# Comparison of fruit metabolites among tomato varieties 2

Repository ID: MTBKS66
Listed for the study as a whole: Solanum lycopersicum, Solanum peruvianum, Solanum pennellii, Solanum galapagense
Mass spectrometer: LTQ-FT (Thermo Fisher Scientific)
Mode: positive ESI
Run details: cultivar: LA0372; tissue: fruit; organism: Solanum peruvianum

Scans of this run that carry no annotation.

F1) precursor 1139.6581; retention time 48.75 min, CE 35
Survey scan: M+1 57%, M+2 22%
No.,mz,intensity
1,1081.4893,100
2,1121.5839,39
3,1010.4547,4
4,1082.5587,3
5,1053.5511,3
6,1111.5675,3
7,1122.6442,2
8,914.5269,1

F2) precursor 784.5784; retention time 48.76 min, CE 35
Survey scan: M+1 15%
No.,mz,intensity
1,553.4055,100
2,643.5869,52
3,560.2302,46
4,500.5686,46
5,499.6644,41
6,515.1101,36
7,554.1611,33
8,743.4163,24
9,458.3099,22
10,504.1966,21
11,522.4340,20
12,599.7628,19
13,520.4364,18
14,696.6479,15
15,623.3595,15
16,503.4461,15
17,396.1462,14
18,748.4533,13
19,766.4827,13
20,573.5347,13
21,588.2195,13
22,530.3772,13
23,548.3397,12
24,625.6848,10
25,472.1888,10
26,653.6434,9
27,751.7674,8
28,589.8228,8

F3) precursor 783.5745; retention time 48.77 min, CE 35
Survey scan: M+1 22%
No.,mz,intensity
1,520.6793,100
2,503.5054,89
3,600.4433,63
4,502.5747,54
5,521.4233,52
6,751.4655,51
7,553.5173,50
8,599.3697,36
9,611.3777,29
10,499.3860,28
11,563.1382,25
12,473.8372,21
13,559.1387,18
14,476.9032,9
15,598.6776,8
16,349.1219,8
17,755.7595,7
18,641.4910,6
19,243.8836,5

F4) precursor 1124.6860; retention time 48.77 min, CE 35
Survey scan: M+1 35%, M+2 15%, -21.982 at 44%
No.,mz,intensity
1,1066.5884,100
2,1106.6390,25
3,1065.7621,21
4,995.5369,8
5,1105.8784,5
6,1038.5751,4
7,1096.6421,4
8,1067.5242,4
9,994.5826,3
10,864.5305,2
11,899.6104,2
12,1107.6433,1
13,863.5057,1
14,949.6108,1
15,1062.7335,1

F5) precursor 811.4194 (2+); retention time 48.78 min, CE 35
No.,mz,intensity
1,736.8064,100
2,680.4014,56
3,788.4952,24
4,737.5333,24
5,1165.4944,17
6,722.8266,13
7,793.6531,11
8,666.2263,10
9,1222.4587,8
10,1066.4429,7
11,1164.4612,7
12,1166.4154,5
13,666.9993,5
14,681.4699,5
15,727.9028,5
16,801.9824,4
17,794.5165,4
18,1065.4135,3
19,995.5261,3
20,723.5407,3
21,1221.5458,3
22,789.3568,3
23,1223.4894,3
24,994.5307,2
25,308.2509,2
26,1067.2039,2
27,456.2274,2
28,439.2790,2

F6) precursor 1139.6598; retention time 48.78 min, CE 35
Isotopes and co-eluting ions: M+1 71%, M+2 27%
No.,mz,intensity
1,1081.5669,100
2,1121.5092,37
3,1010.5371,4
4,1082.6648,3
5,1111.6644,2
6,1053.5161,2
7,1122.4670,2
8,914.5798,2

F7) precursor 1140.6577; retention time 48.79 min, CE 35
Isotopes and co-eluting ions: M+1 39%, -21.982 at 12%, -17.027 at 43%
No.,mz,intensity
1,1082.5754,100
2,1081.5873,94
3,1122.5930,43
4,1121.5714,35
5,1011.5354,5
6,1010.4973,4
7,1112.5916,4
8,1054.5823,3
9,1111.5806,2
10,1053.5791,2
11,914.5193,2
12,1083.5159,2
13,915.4500,1

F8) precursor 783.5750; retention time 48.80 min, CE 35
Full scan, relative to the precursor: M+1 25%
No.,mz,intensity
1,502.3412,100
2,553.6343,65
3,446.1450,48
4,521.3454,45
5,612.0149,43
6,667.2185,43
7,503.3776,40
8,520.3550,40
9,741.4633,33
10,642.7143,33
11,765.1752,30
12,737.2114,28
13,341.6508,27
14,330.1735,24
15,499.2758,18
16,498.3691,11
17,307.0873,10
18,600.4288,9
19,621.2357,7
20,599.7807,7

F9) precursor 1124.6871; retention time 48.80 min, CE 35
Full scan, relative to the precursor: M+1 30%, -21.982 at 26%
No.,mz,intensity
1,1066.6284,100
2,1065.7069,57
3,1106.6519,26
4,1105.7585,12
5,995.5955,7
6,1096.5891,5
7,1038.5741,5
8,994.5437,5
9,1067.5140,3
10,864.5575,2
11,1037.5803,2
12,1095.5824,2
13,899.5601,2
14,1062.7546,2
15,863.5496,1
16,949.6609,1

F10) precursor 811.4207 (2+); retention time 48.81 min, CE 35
No.,mz,intensity
1,736.7939,100
2,680.2714,62
3,737.4836,31
4,1165.5428,19
5,788.3634,17
6,722.9938,16
7,681.0361,14
8,666.2441,14
9,789.0635,12
10,794.1050,10
11,1066.5387,10
12,728.3265,9
13,1164.5774,8
14,1166.4785,7
15,1222.5826,6
16,802.1459,5
17,1065.4790,5
18,793.2923,5
19,995.4440,5
20,666.9520,4
21,439.1509,3
22,780.1859,3
23,1221.3690,3
24,308.3245,2
25,1223.4963,2
26,456.2922,2
27,538.3210,2
28,994.3924,2

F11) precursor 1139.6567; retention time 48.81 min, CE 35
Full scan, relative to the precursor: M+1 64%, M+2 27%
No.,mz,intensity
1,1081.5798,100
2,1121.5350,40
3,1010.5859,4
4,1082.6060,4
5,1053.4813,3
6,1111.5253,2
7,1122.5789,2
8,914.5363,1

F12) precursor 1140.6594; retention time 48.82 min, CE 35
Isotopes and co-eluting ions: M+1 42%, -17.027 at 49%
No.,mz,intensity
1,1082.5852,100
2,1081.5486,80
3,1122.5707,41
4,1121.5630,29
5,1011.5520,4
6,1112.6372,4
7,1010.6443,3
8,1054.5966,3
9,1053.5791,3
10,1111.5396,2
11,914.5068,2
12,915.5088,2
13,1083.6052,1
14,879.3447,1

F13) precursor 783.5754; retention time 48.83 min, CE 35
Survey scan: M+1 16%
No.,mz,intensity
1,553.7120,100
2,503.1271,97
3,502.2078,67
4,503.7812,54
5,702.8765,49
6,642.2097,37
7,472.7849,30
8,520.3608,29
9,600.3593,27
10,721.4757,17
11,521.2893,15
12,762.9628,12
13,655.0466,11
14,767.8312,8
15,685.4730,8
16,736.9771,8
17,323.1694,8
18,464.3143,7
19,329.8682,6

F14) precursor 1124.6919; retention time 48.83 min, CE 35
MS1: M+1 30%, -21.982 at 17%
No.,mz,intensity
1,1066.6284,100
2,1065.8290,32
3,1106.7024,20
4,1106.0858,11
5,995.5911,7
6,1067.6566,5
7,1038.5752,4
8,1096.6812,3
9,864.4995,2
10,994.6646,2
11,1062.7281,2
12,949.5615,2
13,899.5902,1
14,882.5217,1
15,898.6445,1

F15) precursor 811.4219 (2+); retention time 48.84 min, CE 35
No.,mz,intensity
1,736.8848,100
2,680.2287,39
3,788.4686,16
4,1165.5392,16
5,681.0231,12
6,666.1922,12
7,793.6505,11
8,722.8093,11
9,1164.4994,8
10,1222.5505,8
11,737.8781,6
12,1066.4440,6
13,1166.5449,5
14,667.0482,5
15,728.0654,5
16,1065.4651,4
17,995.3713,3
18,723.4521,3
19,1221.5684,3
20,780.4268,2
21,802.1004,2
22,1223.5803,2
23,789.5075,2
24,456.3257,2
25,671.5943,2
26,308.1034,2
27,728.9236,2
28,994.3848,2

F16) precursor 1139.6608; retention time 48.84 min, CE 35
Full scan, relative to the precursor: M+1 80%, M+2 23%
No.,mz,intensity
1,1081.5598,100
2,1121.5497,39
3,1082.6116,4
4,1010.6246,4
5,1111.5884,3
6,1053.6719,3
7,1077.5962,1
8,914.4135,1

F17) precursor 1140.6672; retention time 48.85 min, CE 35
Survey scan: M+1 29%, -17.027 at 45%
No.,mz,intensity
1,1082.5687,100
2,1122.5259,42
3,1081.7227,21
4,1011.5610,4
5,1112.7363,3
6,1054.6770,3
7,1083.6343,3

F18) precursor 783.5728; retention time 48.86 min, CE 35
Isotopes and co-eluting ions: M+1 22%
No.,mz,intensity
1,502.3946,100
2,503.3728,71
3,521.2358,47
4,553.3015,26
5,642.4941,24
6,444.4474,20
7,626.3149,18
8,685.4379,18
9,499.5172,17
10,520.4716,15
11,681.4354,15
12,491.4875,13
13,600.6475,12
14,698.6249,9
15,598.4713,5
16,253.2646,4
17,398.4620,4
18,599.5984,4

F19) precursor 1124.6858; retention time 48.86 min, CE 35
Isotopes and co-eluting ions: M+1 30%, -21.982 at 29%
No.,mz,intensity
1,1066.6289,100
2,1065.8167,31
3,1106.6359,25
4,995.6055,8
5,1105.8359,6
6,1067.5168,5
7,1096.6075,4
8,1038.5966,4
9,994.6963,2
10,864.5153,2
11,899.5273,2
12,1107.6951,1
13,949.6521,1
14,881.6974,1
15,1062.6323,1
16,1037.7996,1

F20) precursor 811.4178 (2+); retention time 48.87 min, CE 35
No.,mz,intensity
1,736.7842,100
2,680.5934,49
3,737.5588,37
4,788.5515,22
5,722.9684,20
6,1165.5342,20
7,679.8936,15
8,666.2022,11
9,794.0511,8
10,1222.5095,8
11,1066.5222,8
12,1164.5569,8
13,728.5586,6
14,1166.5621,6
15,666.9813,5
16,802.1503,5
17,995.4557,4
18,994.4970,4
19,1223.5436,3
20,727.7811,3
21,1065.5024,3
22,1221.5625,3
23,1067.4707,3
24,793.3811,2
25,789.4216,2
26,308.2562,2
27,456.2014,2
28,538.3589,2

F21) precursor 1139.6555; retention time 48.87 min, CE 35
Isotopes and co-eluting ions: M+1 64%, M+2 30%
No.,mz,intensity
1,1081.5300,100
2,1121.6041,41
3,1010.5204,4
4,1082.5742,3
5,1111.6033,2
6,1053.5964,2
7,1122.5715,1
8,879.5244,1
9,914.4657,1

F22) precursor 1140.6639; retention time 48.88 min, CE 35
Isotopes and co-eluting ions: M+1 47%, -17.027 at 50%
No.,mz,intensity
1,1082.6465,100
2,1122.5957,50
3,1081.9985,47
4,1121.8634,7
5,1011.5922,5
6,1112.5378,4
7,1083.6394,3
8,1054.4924,3
9,1123.6482,3
10,1010.8398,2
11,915.5319,2
12,880.4641,1
13,1094.4647,1

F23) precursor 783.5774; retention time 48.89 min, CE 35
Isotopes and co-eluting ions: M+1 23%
No.,mz,intensity
1,502.3599,100
2,503.4359,77
3,520.4539,74
4,521.4666,67
5,671.2174,28
6,554.0866,27
7,600.3845,25
8,766.0535,18
9,747.5030,14
10,319.2928,13
11,603.6307,13
12,652.2906,12
13,455.6727,11
14,563.2431,11
15,755.5202,9
16,639.3331,8
17,415.1082,6
18,529.2101,6
19,570.7404,6
20,499.5812,4

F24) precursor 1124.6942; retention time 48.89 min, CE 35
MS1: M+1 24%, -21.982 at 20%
No.,mz,intensity
1,1066.6284,100
2,1106.6611,24
3,1065.6870,19
4,995.5420,8
5,1038.6859,4
6,1067.6846,4
7,1096.7109,3
8,1105.9902,3
9,864.4478,2
10,994.5266,2
11,1062.7070,1
12,949.6825,1
13,1107.7810,1
14,899.5867,1
15,1037.7456,1

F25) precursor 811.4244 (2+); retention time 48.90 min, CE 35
No.,mz,intensity
1,736.7844,100
2,680.2729,51
3,737.4428,36
4,1165.4580,19
5,666.3564,18
6,788.3041,17
7,680.9658,17
8,722.8286,13
9,1066.4727,8
10,1222.5822,8
11,789.0021,7
12,1164.5181,7
13,1166.5081,7
14,793.8914,7
15,995.4626,5
16,793.2355,4
17,671.7996,4
18,728.5937,4
19,1221.5919,4
20,802.2325,4
21,1065.3652,4
22,723.5248,3
23,727.8040,3
24,1223.5535,3
25,794.5239,3
26,1067.3848,2
27,308.2359,2
28,1359.6318,2

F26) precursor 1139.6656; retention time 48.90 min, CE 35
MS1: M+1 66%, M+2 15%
No.,mz,intensity
1,1081.5354,100
2,1121.5861,37
3,1010.4919,4
4,1111.5691,3
5,1082.5743,3
6,1053.5890,3
7,1122.6094,2
8,914.5819,1

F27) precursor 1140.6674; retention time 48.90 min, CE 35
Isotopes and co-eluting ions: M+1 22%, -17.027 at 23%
No.,mz,intensity
1,1082.5792,100
2,1081.5499,55
3,1122.6101,41
4,1121.6191,21
5,1011.5034,4
6,1083.5223,3
7,1054.5582,3
8,1010.4893,3
9,1112.5609,2
10,1053.6062,1
11,1111.7373,1
12,914.5178,1
13,915.4530,1

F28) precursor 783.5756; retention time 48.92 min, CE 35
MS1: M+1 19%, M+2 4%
No.,mz,intensity
1,503.3235,100
2,521.3639,89
3,502.4385,85
4,600.3015,39
5,520.5104,30
6,751.9210,27
7,649.3266,26
8,530.9609,21
9,391.2419,17
10,642.6897,11
11,671.3326,9
12,501.6987,9
13,499.5526,9
14,766.2271,8
15,742.4051,4
16,764.6994,4
17,401.4118,4
18,268.2401,3

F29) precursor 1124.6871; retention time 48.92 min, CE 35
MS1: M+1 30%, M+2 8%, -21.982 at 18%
No.,mz,intensity
1,1066.6528,100
2,1106.6067,26
3,1065.7966,22
4,995.6064,8
5,1067.5892,4
6,1105.7810,4
7,1038.6467,4
8,1096.6193,3
9,864.4662,2
10,994.6323,2
11,899.5139,1
12,1062.8339,1
13,949.4950,1
14,1107.6996,1
15,863.3712,1

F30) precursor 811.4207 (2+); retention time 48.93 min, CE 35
No.,mz,intensity
1,736.9210,100
2,680.2555,39
3,788.5178,22
4,1165.4900,15
5,680.9733,12
6,722.8213,12
7,793.6728,10
8,666.2507,9
9,1222.5125,7
10,1066.4688,7
11,728.1593,5
12,1164.4139,5
13,1166.4863,4
14,667.0551,4
15,1065.4395,4
16,995.5557,4
17,737.9662,4
18,794.4329,3
19,1221.5513,3
20,723.5392,3
21,1223.5334,3
22,802.1616,3
23,308.1815,2
24,1359.5931,2
25,555.2943,2
26,1067.5627,2
27,789.4405,2
28,439.1776,1

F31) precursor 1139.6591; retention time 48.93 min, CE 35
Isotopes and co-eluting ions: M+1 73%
No.,mz,intensity
1,1081.5637,100
2,1121.5662,43
3,1010.5129,4
4,1082.6555,3
5,1111.7029,3
6,1053.6349,3
7,914.4058,1
8,1122.5667,1
9,879.3853,1

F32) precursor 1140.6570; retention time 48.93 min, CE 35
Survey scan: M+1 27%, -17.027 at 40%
No.,mz,intensity
1,1082.6062,100
2,1122.6135,43
3,1081.7124,23
4,1121.7004,6
5,1011.4723,5
6,1112.6090,3
7,1054.5442,3
8,1083.6240,3
9,1123.4963,1
10,915.5304,1
11,1053.5830,1
12,1078.5732,1

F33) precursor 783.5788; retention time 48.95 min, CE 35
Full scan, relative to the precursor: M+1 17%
No.,mz,intensity
1,553.4442,100
2,503.2701,64
3,520.4712,32
4,499.4627,24
5,521.4703,23
6,600.5632,13
7,541.3309,13
8,608.1678,11
9,571.2749,11
10,501.8345,11
11,740.6075,11
12,751.5596,9
13,584.3922,9
14,504.5286,8
15,609.3858,6
16,405.2513,6
17,642.2626,5
18,393.2955,4
19,526.2678,4
20,765.4095,4
21,445.4298,3
22,478.1691,3
23,747.2286,3
24,443.5226,2

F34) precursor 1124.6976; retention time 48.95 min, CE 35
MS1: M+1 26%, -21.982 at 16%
No.,mz,intensity
1,1066.4563,100
2,1106.6353,21
3,995.5692,7
4,1067.5947,3
5,1096.5421,3
6,1038.6609,3
7,1106.0157,3
8,994.7264,2
9,864.5376,2
10,1062.5547,2
11,1107.6473,1
12,899.5437,1
13,949.6008,1
14,882.4827,1

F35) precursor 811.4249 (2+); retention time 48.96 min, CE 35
No.,mz,intensity
1,736.7977,100
2,680.5318,53
3,737.4214,35
4,788.4886,24
5,1165.5808,19
6,679.9052,18
7,666.2375,17
8,722.9145,14
9,1066.5601,11
10,793.5706,10
11,1222.4696,9
12,1164.6401,7
13,1166.5444,6
14,738.0229,6
15,728.1393,6
16,666.8976,6
17,1065.5256,5
18,681.3708,5
19,995.5103,4
20,802.0305,4
21,1221.4324,3
22,994.6087,3
23,794.4776,3
24,781.5103,2
25,682.5267,2
26,723.6107,2
27,555.2911,2
28,1067.4829,2

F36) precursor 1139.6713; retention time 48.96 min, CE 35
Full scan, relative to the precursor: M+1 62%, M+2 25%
No.,mz,intensity
1,1081.5408,100
2,1121.5537,37
3,1010.5250,5
4,1082.5193,4
5,1053.6185,3
6,1111.5426,3
7,1122.6829,2
8,914.6449,1

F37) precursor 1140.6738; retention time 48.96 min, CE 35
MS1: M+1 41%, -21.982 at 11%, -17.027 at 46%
No.,mz,intensity
1,1082.5498,100
2,1081.5287,45
3,1122.5835,40
4,1121.5918,16
5,1011.6050,4
6,1054.7026,3
7,1083.6438,3
8,1112.5868,3
9,1010.4548,2
10,1053.7441,1
11,1111.6335,1
12,1078.6610,1
13,1123.4863,1
14,915.5924,1

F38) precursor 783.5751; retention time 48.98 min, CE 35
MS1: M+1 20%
No.,mz,intensity
1,502.2299,100
2,520.2752,99
3,521.5372,66
4,503.3917,59
5,765.2550,56
6,393.4271,49
7,621.0812,39
8,605.4409,27
9,685.4407,27
10,429.2469,25
11,499.5381,18
12,337.2140,13
13,487.1556,9
14,697.5555,8
15,443.3602,7
16,310.2881,6
17,598.3424,6
18,316.2056,6
19,746.6800,5
20,739.4941,5
21,671.4020,4
22,724.1335,3
23,599.2269,2

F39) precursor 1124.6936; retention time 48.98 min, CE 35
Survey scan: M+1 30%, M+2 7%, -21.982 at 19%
No.,mz,intensity
1,1066.6191,100
2,1065.5930,24
3,1106.6396,22
4,1105.8375,7
5,995.6069,6
6,1067.5312,5
7,1096.6328,4
8,1038.6323,3
9,994.6490,3
10,1062.7283,2
11,863.6212,1
12,864.6591,1
13,1037.7378,1
14,1095.8784,1
15,899.6322,1

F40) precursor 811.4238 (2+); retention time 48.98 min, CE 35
No.,mz,intensity
1,736.9515,100
2,680.4365,40
3,788.4818,15
4,1165.5276,14
5,666.3243,12
6,722.9606,10
7,793.6087,7
8,1164.4907,6
9,1222.4531,6
10,679.7718,5
11,1066.4833,4
12,681.4277,4
13,1166.5305,4
14,1223.4744,3
15,1065.3645,2
16,995.4554,2
17,994.7274,2
18,728.0726,2
19,802.1805,2
20,1067.6682,2
21,439.2265,2
22,1221.5032,2
23,723.9716,2
24,308.2448,1
25,714.3174,1
26,555.1798,1
27,456.2691,1
28,671.9911,1

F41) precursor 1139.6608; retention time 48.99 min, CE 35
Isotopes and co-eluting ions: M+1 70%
No.,mz,intensity
1,1081.5542,100
2,1121.5388,36
3,1010.6667,3
4,1082.6285,3
5,1111.5934,3
6,1053.5823,3
7,1122.7029,1
8,914.5441,1

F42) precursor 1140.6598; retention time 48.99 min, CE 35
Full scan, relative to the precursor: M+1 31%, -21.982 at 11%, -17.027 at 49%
No.,mz,intensity
1,1082.5559,100
2,1081.5581,39
3,1122.6218,38
4,1121.7510,15
5,1011.4697,4
6,1054.5249,3
7,1112.5590,3
8,1083.5406,3
9,1010.4352,2
10,1123.6284,1
11,880.5366,1
12,915.5182,1
13,1111.5906,1

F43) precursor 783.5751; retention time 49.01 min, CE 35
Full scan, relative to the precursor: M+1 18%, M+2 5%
No.,mz,intensity
1,502.3881,100
2,503.3754,67
3,521.4762,40
4,520.2908,36
5,558.7088,15
6,363.3771,14
7,751.6838,14
8,671.5371,14
9,642.7533,13
10,429.2451,10
11,319.1471,8
12,724.5822,8
13,670.5388,8
14,308.3671,8
15,445.6531,8
16,740.4208,7
17,425.3887,7
18,654.9455,7
19,535.3504,6
20,600.6810,5
21,599.4136,4
22,372.1674,4
23,585.4525,4
24,764.9122,4
25,655.7828,3
26,454.2500,2

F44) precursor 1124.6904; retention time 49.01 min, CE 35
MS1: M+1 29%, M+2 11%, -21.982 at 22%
No.,mz,intensity
1,1066.5837,100
2,1065.5747,47
3,1106.6737,20
4,1105.8311,15
5,995.5974,7
6,994.5614,5
7,1038.6367,4
8,1096.6484,4
9,1067.6426,3
10,1095.6428,2
11,864.4775,2
12,1037.5879,2
13,899.5574,1
14,949.6703,1
15,863.6334,1
16,1062.8064,1

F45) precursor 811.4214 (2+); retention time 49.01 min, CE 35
No.,mz,intensity
1,736.9345,100
2,680.2515,44
3,788.5284,19
4,1165.5415,17
5,680.9260,16
6,722.9042,14
7,666.2637,11
8,794.0593,8
9,737.8829,8
10,1164.4910,8
11,1222.5776,7
12,1166.5647,6
13,727.9465,6
14,1066.4006,6
15,793.2178,5
16,667.0581,5
17,1065.4697,4
18,1223.5911,4
19,308.2740,3
20,995.4568,3
21,1067.5171,3
22,1221.4326,3
23,994.5799,2
24,802.4492,2
25,801.8237,2
26,1137.1138,2
27,538.2833,2
28,439.1804,1

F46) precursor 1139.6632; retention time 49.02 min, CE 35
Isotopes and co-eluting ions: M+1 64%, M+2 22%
No.,mz,intensity
1,1081.5516,100
2,1121.5945,40
3,1010.5402,4
4,1082.5728,4
5,1053.5249,3
6,1111.6045,3
7,1122.6727,2
8,914.5386,1

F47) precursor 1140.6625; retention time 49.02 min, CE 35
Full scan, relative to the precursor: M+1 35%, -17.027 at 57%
No.,mz,intensity
1,1082.5972,100
2,1081.5551,49
3,1122.6045,44
4,1121.6455,21
5,1011.5977,4
6,1112.5303,3
7,1083.6653,3
8,1054.6825,3
9,1010.6431,2
10,1053.6859,2
11,1111.5825,1
12,879.5385,1
13,1078.6333,1
14,1123.7094,1

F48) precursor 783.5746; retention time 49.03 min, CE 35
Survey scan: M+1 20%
No.,mz,intensity
1,502.3060,100
2,520.4077,58
3,503.3566,50
4,554.7272,32
5,521.4132,22
6,597.3939,20
7,428.9570,17
8,319.2764,16
9,615.4362,16
10,499.3683,13
11,339.2612,9
12,453.1913,9
13,573.4533,9
14,501.3148,8
15,393.2600,7
16,263.7347,7
17,642.1223,6
18,445.7406,6
19,637.0938,6
20,712.3593,5
21,604.6035,5
22,621.8121,4
23,747.0090,4
24,601.5217,4
25,598.2752,2
26,650.2646,2
27,667.3633,2
28,482.0175,1

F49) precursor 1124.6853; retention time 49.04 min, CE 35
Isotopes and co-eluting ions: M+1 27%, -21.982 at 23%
No.,mz,intensity
1,1066.5963,100
2,1065.5581,26
3,1106.6562,24
4,1105.7775,7
5,995.6326,6
6,1038.6464,4
7,1067.6040,4
8,1096.6018,4
9,994.8533,2
10,864.5502,2
11,899.5094,2
12,863.5151,1
13,949.5347,1
14,1095.5450,1

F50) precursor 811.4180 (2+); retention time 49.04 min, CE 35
No.,mz,intensity
1,736.7397,100
2,680.2152,49
3,737.4938,36
4,788.5394,26
5,1165.5020,17
6,680.9874,16
7,722.7985,13
8,666.4904,11
9,1164.4908,9
10,1066.4343,7
11,1222.5588,7
12,1166.5392,6
13,793.9462,6
14,995.4417,5
15,1065.3865,5
16,723.4785,5
17,1221.5735,4
18,728.0226,4
19,665.8521,3
20,308.2735,3
21,994.4058,3
22,793.3004,2
23,801.9285,2
24,1223.4574,2
25,1137.5969,2
26,1067.3831,2
27,671.9291,2
28,1359.6890,2

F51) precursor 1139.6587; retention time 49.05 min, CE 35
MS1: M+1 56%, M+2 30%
No.,mz,intensity
1,1081.5762,100
2,1121.5681,38
3,1010.6213,4
4,1082.5436,3
5,1053.6201,3
6,1111.6775,3
